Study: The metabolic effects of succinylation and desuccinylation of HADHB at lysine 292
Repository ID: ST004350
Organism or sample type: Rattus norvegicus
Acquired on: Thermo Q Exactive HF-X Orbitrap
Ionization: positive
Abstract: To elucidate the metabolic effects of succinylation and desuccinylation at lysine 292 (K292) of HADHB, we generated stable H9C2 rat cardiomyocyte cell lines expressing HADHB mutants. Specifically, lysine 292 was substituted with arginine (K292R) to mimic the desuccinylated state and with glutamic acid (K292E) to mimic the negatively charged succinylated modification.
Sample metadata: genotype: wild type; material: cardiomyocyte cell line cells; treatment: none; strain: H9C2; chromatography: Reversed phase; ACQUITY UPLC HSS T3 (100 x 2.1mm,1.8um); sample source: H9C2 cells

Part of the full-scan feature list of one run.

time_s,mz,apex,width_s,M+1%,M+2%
445,394.353,1.3e6,5,-,-
447,459.326,3.6e6,5,29,-
447,503.349,2.6e6,6,-,-
447,547.378,1.4e6,5,29,-
447,454.375,6.4e6,5,-,-
447,499.401,1.6e6,5,-,-
447,475.306,1.2e6,5,-,-
448,732.555,4.2e6,13,-,-
451,834.607,1.8e6,5,39,18
452,790.588,3.6e6,5,45,15
452,751.518,3.0e6,5,-,-
452,767.495,2.2e6,4,-,-
452,795.538,1.5e6,3,-,-
452,811.517,1.1e6,4,52,-
453,746.563,7.4e6,5,52,-
453,707.495,5.5e6,3,39,10
453,723.467,3.1e6,4,39,14
454,679.440,4.9e6,5,37,16
454,660.519,2.5e6,4,15,-
454,686.540,8.9e5,4,38,-
454,635.416,8.9e6,5,35,15
454,642.518,1.7e6,4,38,-
454,584.476,1.2e6,9,-,-
454,628.501,8.2e5,6,34,-
455,598.490,3.2e6,5,31,-
455,509.402,1.4e6,5,-,-
456,547.359,1.0e7,5,29,13
456,554.462,4.1e6,5,30,-
456,555.462,1.1e6,5,-,-
458,605.425,2.3e6,5,34,-
459,561.398,6.8e6,4,33,-
459,503.335,3.4e6,5,27,-
459,496.419,2.3e6,6,31,-
459,577.367,2.1e6,7,34,12
459,510.436,2.1e6,4,25,-
459,465.379,1.9e6,4,17,-
460,533.344,3.7e6,5,29,13
460,408.368,1.8e6,5,23,-
460,401.263,1.3e6,5,27,-
460,421.351,1.1e6,5,24,-
460,341.265,1.0e6,5,23,-
460,514.419,8.8e5,5,-,-
460,380.337,7.0e6,5,23,3
460,443.336,6.3e6,5,25,-
460,438.378,6.0e6,5,24,4
460,385.294,5.4e6,6,23,4
460,363.309,4.2e6,5,21,-
460,489.318,3.7e6,5,26,12
460,407.338,3.1e6,5,24,-
460,445.288,2.8e6,5,21,12
460,452.396,2.5e6,6,25,-
460,451.364,1.3e6,5,22,-
460,459.306,1.0e6,5,31,-
461,445.407,2.3e6,18,27,-
461,355.282,8.0e5,5,19,-
466,848.630,1.7e6,5,47,15
466,401.286,1.4e6,27,-,-
466,804.603,3.7e6,5,45,-
466,781.501,2.2e6,5,31,14
466,809.557,1.7e6,4,-,-
466,825.531,1.1e6,5,53,-
467,721.508,8.2e6,5,39,11
467,737.476,3.9e6,5,39,18
467,765.534,3.7e6,5,37,-
469,693.456,5.7e6,6,39,16
469,700.559,1.1e6,5,50,-
469,649.425,9.6e6,6,40,17
469,656.528,2.1e6,5,45,-
469,642.516,1.0e6,6,36,-
471,612.507,3.1e6,4,42,-
471,598.489,1.8e6,5,26,-
471,567.443,7.9e5,4,-,-
472,635.408,1.2e6,5,-,-
473,619.441,5.0e6,4,33,8
473,591.386,2.6e6,4,36,-
473,547.359,2.4e6,4,31,-
473,568.477,2.0e6,5,33,-
473,554.462,1.5e6,5,29,-
474,561.376,9.0e6,5,28,14
474,499.359,1.6e6,4,29,-
474,445.313,8.2e5,11,-,-
475,487.360,6.7e6,5,22,4
475,524.454,1.6e6,5,27,-
476,457.348,1.6e6,5,23,-
476,510.434,8.6e5,5,28,-
477,517.349,4.0e6,6,28,12
477,443.336,1.2e6,8,27,-
477,452.396,8.5e5,5,27,-
477,479.393,7.8e5,5,33,-
478,413.325,9.5e5,6,26,-
482,883.575,8.2e5,5,48,18
482,862.639,1.9e6,5,50,15
482,867.598,1.2e6,6,51,-
483,818.623,4.8e6,5,47,14
483,823.574,3.6e6,5,45,12
483,839.547,1.9e6,5,41,20
484,774.596,9.1e6,5,43,13
484,779.548,8.1e6,5,48,13
484,795.526,2.9e6,5,43,21
485,751.496,4.2e6,5,40,16
485,677.485,1.8e6,8,-,-
485,736.520,6.2e6,6,-,-
485,714.569,1.1e6,5,52,-
486,707.465,5.3e6,10,42,18
486,76.831,7.8e5,6,-,-
487,707.475,5.2e6,8,43,19
487,670.545,1.5e6,6,40,-
487,656.527,8.0e5,7,40,-
488,663.443,7.7e6,6,38,16
492,619.416,4.1e6,7,33,13
493,598.489,8.8e6,8,32,7
493,626.519,8.4e5,7,35,-
496,575.390,2.9e6,7,32,12
497,554.463,8.7e6,8,33,8
497,582.495,9.4e5,7,35,-
502,876.666,1.9e6,5,44,13
502,881.619,1.3e6,5,56,12
503,853.560,1.5e6,5,47,19
503,774.597,9.3e5,8,44,-
504,832.632,4.4e6,5,49,-
504,837.591,3.4e6,6,53,13
504,730.573,1.7e6,6,-,-
504,686.538,3.9e6,8,41,10
505,793.567,7.2e6,6,47,-
505,809.529,2.5e6,7,42,21
505,707.465,9.6e5,5,38,12
506,750.546,7.6e6,3,26,5
506,765.512,5.6e6,6,40,17
506,772.612,1.0e6,6,39,-
507,642.516,6.4e6,7,35,8
508,728.593,1.4e6,7,56,-
508,77.838,9.5e5,6,-,-
509,721.487,9.9e6,6,38,16
509,728.582,1.9e6,5,40,-
509,78.389,1.0e6,6,-,-
513,677.457,7.5e6,8,41,16
513,684.564,1.6e6,6,44,-
514,761.583,2.2e6,21,-,-
514,759.567,8.5e5,8,-,-
516,113.071,8.0e6,3,-,-
516,140.082,7.0e6,3,-,-
516,391.285,5.4e6,3,27,-
516,83.061,4.9e6,3,-,-
516,369.353,3.8e6,3,-,-
516,100.064,3.8e6,8,-,-
516,150.103,2.3e6,3,-,-
516,163.097,2.1e6,3,-,-
516,95.061,1.7e6,4,-,-
516,88.076,1.7e6,3,-,-
516,122.071,1.7e6,3,-,-
516,114.066,1.6e6,3,-,-
516,335.278,1.3e6,3,-,-
516,136.087,1.2e6,3,-,-
516,110.071,1.0e6,6,-,-
516,94.066,9.9e5,3,-,-
516,165.114,8.0e5,3,-,-
517,413.266,1.5e6,4,29,-
517,429.241,1.4e6,4,24,10
518,633.435,8.0e6,8,-,-
519,635.434,1.2e6,8,26,-
522,140.082,9.7e5,2,-,-
524,97.076,9.7e6,3,-,-
524,744.578,9.5e6,3,-,-
524,700.557,8.8e6,3,-,-
524,774.537,8.1e6,5,-,-
524,834.592,7.7e6,4,51,-
524,773.527,6.5e6,2,-,-
524,721.488,5.9e6,2,-,-
524,101.072,5.5e6,5,-,-
524,890.680,4.8e6,2,-,-
524,770.572,3.8e6,7,62,-
524,98.072,3.7e6,2,-,-
524,111.092,3.5e6,4,-,-
524,85.077,3.3e6,2,-,-
524,127.123,3.1e6,14,-,-
524,112.087,2.7e6,2,-,-
524,99.092,1.9e6,2,-,-
524,237.978,9.3e6,3,-,-
524,429.241,9.3e6,4,-,-
524,313.236,8.3e6,8,23,-
524,701.564,7.5e6,6,-,-
524,792.588,7.0e6,4,-,-
524,120.966,6.5e6,3,-,-
524,144.982,4.8e6,15,-,-
524,79.990,4.6e6,4,-,-
524,156.042,4.6e6,5,-,-
524,689.561,4.4e6,6,-,-
524,373.235,4.0e6,4,-,-
524,738.542,3.8e6,6,-,-
524,454.292,3.5e6,3,-,-
524,774.610,3.3e6,6,-,-
524,748.588,2.9e6,5,-,-
524,729.585,2.7e6,6,-,-
524,690.553,2.6e6,6,-,-
524,146.980,2.3e6,5,-,-
524,775.603,1.6e6,4,-,-
524,138.128,1.5e6,2,-,-
524,84.619,9.7e5,3,-,-
525,104.031,1.0e7,4,-,-
525,731.609,9.1e6,7,-,-
525,466.330,8.1e6,4,-,-
525,164.067,7.9e6,3,-,-
525,730.533,7.9e6,5,39,-
525,718.581,7.2e6,6,35,-
525,154.005,6.8e6,4,-,-
525,776.553,5.3e6,7,-,-
525,205.017,5.2e6,3,-,-
525,747.572,5.0e6,6,-,-
525,114.559,4.7e6,4,-,-
525,372.963,4.5e6,3,-,-
525,720.551,4.2e6,7,-,-
525,158.973,3.8e6,3,-,-
525,82.023,3.6e6,4,-,-
525,772.587,3.6e6,7,-,-
525,502.294,3.4e6,4,-,-
525,417.341,3.2e6,4,-,-
525,241.026,2.9e6,3,-,-
525,159.970,2.9e6,3,-,-
525,241.050,2.9e6,6,-,-
525,206.077,2.8e6,3,-,-
525,344.262,2.6e6,7,-,-
525,675.540,2.5e6,6,-,-
525,704.525,2.5e6,8,-,-
525,98.962,2.5e6,5,-,-
525,433.335,2.4e6,4,-,-
525,308.090,2.3e6,10,-,-
525,796.587,2.1e6,7,-,-
525,445.408,2.1e6,3,-,-
525,733.621,2.1e6,7,-,-
525,353.309,2.0e6,26,-,-
525,759.634,1.9e6,4,-,-
525,84.508,1.8e6,7,-,-
525,87.398,1.5e6,4,-,-
525,84.510,1.4e6,6,-,-
526,157.988,1.0e7,4,-,-
526,98.014,1.0e7,4,-,-
526,133.033,1.0e7,4,-,-
526,99.513,1.0e7,4,-,-
526,118.047,9.6e6,4,-,-
526,746.559,9.6e6,4,-,-
526,130.533,9.5e6,5,-,-
526,153.993,9.4e6,4,-,-
526,183.010,8.7e6,4,-,-
526,198.016,7.8e6,4,-,-
526,768.548,7.5e6,5,-,-
526,207.017,7.2e6,3,-,-
526,180.044,7.0e6,4,-,-
526,140.985,6.4e6,4,-,-
526,121.023,5.9e6,4,-,-
526,391.777,5.7e6,4,-,-
526,478.328,5.6e6,4,-,-
526,526.318,5.1e6,7,-,-
526,102.533,4.9e6,4,-,-
526,157.974,4.9e6,4,-,-
526,720.541,4.9e6,6,-,-
526,99.532,4.5e6,4,-,-
526,115.965,4.0e6,7,-,-
526,195.031,3.9e6,3,-,-
526,393.740,3.6e6,4,-,-
526,394.749,3.6e6,4,-,-
526,91.028,3.4e6,2,-,-
526,402.768,3.4e6,5,-,-
526,524.298,3.4e6,8,-,-
526,413.781,3.0e6,5,-,-
526,143.981,2.9e6,4,-,-
526,717.594,2.9e6,7,-,-
526,100.510,2.9e6,4,-,-
526,769.563,2.9e6,8,-,-
526,92.504,2.7e6,3,-,-
526,154.978,2.7e6,3,-,-
526,777.566,2.7e6,6,-,-
526,185.022,2.6e6,5,-,-
526,722.507,2.6e6,4,-,-
526,354.990,2.5e6,3,-,-
526,402.267,2.5e6,3,-,-
526,380.337,2.1e6,10,-,-
526,195.020,2.0e6,3,-,-
526,731.545,2.0e6,7,-,-
526,528.309,1.9e6,5,-,-
526,127.034,1.9e6,5,-,-
526,103.051,1.8e6,6,-,-
526,748.527,8.7e6,4,-,-
526,184.073,7.8e6,8,-,-
526,407.753,6.5e6,4,-,-
526,242.284,6.0e6,6,-,-
526,358.368,5.9e6,6,-,-
526,778.570,4.2e6,7,-,-
526,270.316,3.8e6,7,-,-
526,744.556,3.6e6,5,-,-
526,774.527,3.6e6,5,-,-
526,399.265,3.5e6,5,-,-
526,278.971,3.2e6,15,-,-
526,406.747,3.1e6,4,-,-
526,719.578,3.1e6,6,-,-
526,504.343,2.9e6,4,-,-
526,522.357,2.8e6,5,-,-
526,91.009,2.6e6,3,-,-
526,420.762,2.5e6,8,-,-
526,379.245,2.0e6,3,-,-
526,381.740,2.0e6,4,-,-
526,78.173,2.0e6,7,-,-
526,483.327,1.9e6,5,-,-
526,343.286,1.9e6,8,-,-
526,148.060,1.6e6,16,-,-
526,407.387,1.6e6,4,-,-
526,100.838,1.3e6,4,-,-
526,78.176,1.3e6,4,-,-
527,396.331,4.9e6,23,-,-
527,702.550,4.2e6,5,-,-
527,716.561,2.9e6,6,-,-
527,763.595,2.7e6,5,-,-
527,274.092,1.7e6,9,-,-
527,432.761,1.6e6,5,-,-
527,284.295,1.5e6,16,-,-
528,352.306,8.7e6,25,-,-
528,84.045,7.7e6,22,-,-
528,137.046,4.0e6,16,-,-
528,93.504,2.4e6,7,-,-
528,338.341,2.1e6,12,-,-
528,217.979,1.5e6,7,-,-
528,171.076,1.5e6,4,-,-
528,99.045,1.1e6,4,-,-
528,238.953,1.0e6,7,-,-
529,84.081,7.8e6,8,-,-
529,115.016,3.8e6,8,-,-
529,146.165,3.6e6,37,-,-
529,206.991,3.4e6,27,-,-
529,150.505,3.1e6,18,-,-
529,116.015,2.6e6,7,-,-
529,150.005,2.6e6,8,-,-
529,348.070,1.7e6,28,-,-
529,129.992,1.3e6,13,-,-
529,122.542,1.2e6,5,-,-
529,94.503,1.1e6,5,-,-
529,106.050,1.1e6,5,-,-
529,115.517,1.0e6,8,-,-
529,142.123,1.0e6,6,-,-
529,363.310,1.0e6,5,-,-
529,204.995,7.8e6,12,-,-
529,208.991,3.0e6,12,-,-
529,142.026,1.4e6,9,-,-
529,162.985,1.1e6,5,-,-
530,369.351,9.1e6,25,32,-
530,236.957,2.9e6,37,-,-
530,237.945,2.8e6,19,-,-
530,160.010,1.6e6,20,-,-
530,537.166,1.1e6,8,-,-
530,97.065,9.7e5,6,-,-
531,130.159,1.3e6,23,-,-
531,365.482,1.1e6,6,-,-
532,130.492,5.9e6,48,-,-
532,218.984,2.5e6,37,-,-
532,227.126,3.0e6,25,-,-
532,397.335,1.3e6,13,-,-
533,292.255,2.3e6,20,-,-
533,115.087,1.7e6,28,-,-
534,90.526,8.7e6,24,-,-
534,307.510,2.6e6,12,-,-
534,109.065,1.3e6,8,-,-
534,357.932,1.1e6,5,-,-
535,591.981,6.3e6,22,-,-
535,193.006,2.1e6,32,-,-
535,98.981,9.1e5,13,-,-
535,296.926,5.2e6,27,-,-
535,147.031,4.6e6,28,-,-
535,188.049,1.5e6,27,-,-
535,80.948,1.2e6,10,-,-
535,186.118,9.3e5,10,-,-
536,308.279,4.6e6,52,-,-
536,549.966,1.8e6,25,-,-
536,151.507,1.6e6,17,-,-
536,137.037,1.3e6,13,-,-
537,110.011,4.6e6,15,-,-
537,835.100,3.2e6,7,-,-
537,112.896,1.2e6,16,-,-
538,126.535,1.4e6,28,-,-
538,238.952,1.0e6,28,-,-
539,215.981,2.9e6,29,-,-
540,213.983,7.7e6,28,-,-
540,364.480,4.8e6,22,36,-
540,174.953,2.4e6,35,-,-
540,110.007,1.8e6,19,-,-
540,440.359,1.1e6,16,-,-
540,397.335,9.7e5,8,-,-
541,835.252,5.6e6,8,-,-
541,793.447,3.2e6,7,-,-
541,199.975,1.9e6,22,-,-
541,194.021,1.6e6,23,-,-
541,270.933,1.0e6,24,-,-
541,171.993,9.6e5,19,-,-
541,163.990,8.2e5,6,-,-
541,241.002,1.2e6,6,-,-
542,238.027,7.7e6,28,-,-
542,116.524,4.4e6,38,-,-
542,102.115,3.5e6,16,-,-
542,138.997,1.2e6,13,-,-
543,169.977,8.4e6,31,-,-
543,138.495,7.1e6,23,-,-
543,165.983,5.0e6,34,-,-
543,145.035,4.8e6,30,-,-
